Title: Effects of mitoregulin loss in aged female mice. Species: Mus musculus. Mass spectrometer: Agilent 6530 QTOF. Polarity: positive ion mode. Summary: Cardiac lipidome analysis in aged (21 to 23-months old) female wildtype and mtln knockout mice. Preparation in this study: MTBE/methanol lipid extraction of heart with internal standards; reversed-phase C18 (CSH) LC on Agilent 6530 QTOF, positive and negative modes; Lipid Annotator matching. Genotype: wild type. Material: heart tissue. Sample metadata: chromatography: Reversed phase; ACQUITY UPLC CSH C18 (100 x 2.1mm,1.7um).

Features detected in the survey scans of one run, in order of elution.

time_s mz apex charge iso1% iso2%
799 882.748 1.0e4 1 61 -
799 768.702 7.2e3 1 59 21
799 799.675 3.8e3 1 57 20
799 838.779 2.8e3 1 62 24
799 478.387 2.6e3 - - -
799 751.557 2.5e3 1 40 -
800 909.764 2.2e4 - - -
800 864.793 1.6e4 1 57 20
800 878.807 1.1e4 1 58 19
800 224.128 3.2e3 - - -
800 1066.872 2.4e3 1 80 -
800 1080.882 2.0e3 - - -
800 1430.004 1.8e3 1 70 45
800 864.806 1.6e4 1 58 21
800 879.824 5.3e3 - - -
800 283.177 4.8e3 - - -
800 751.570 2.7e3 1 37 -
801 978.848 2.2e4 1 66 -
801 969.736 1.8e4 1 64 31
801 1447.027 5.9e3 1 99 42
801 1448.028 5.4e3 1 46 -
801 1422.015 2.2e3 1 39 -
801 963.816 2.0e3 - - -
802 969.721 1.8e4 - - -
802 1012.718 1.9e3 - - -
802 300.202 7.0e3 1 15 -
802 369.352 4.4e3 - - -
803 1473.053 4.8e3 1 90 43
803 939.761 2.1e3 - - -
803 1021.738 1.7e3 - - -
804 825.696 1.5e4 1 54 18
804 841.672 3.5e3 1 67 28
804 1045.897 2.8e3 - - -
804 1084.883 2.4e3 1 59 31
804 1654.415 3.4e3 1 120 63
804 1003.784 2.5e3 - - -
805 868.681 9.2e3 1 47 -
805 835.732 1.9e3 1 53 -
806 867.686 1.7e4 1 61 25
806 1024.837 9.1e3 1 71 33
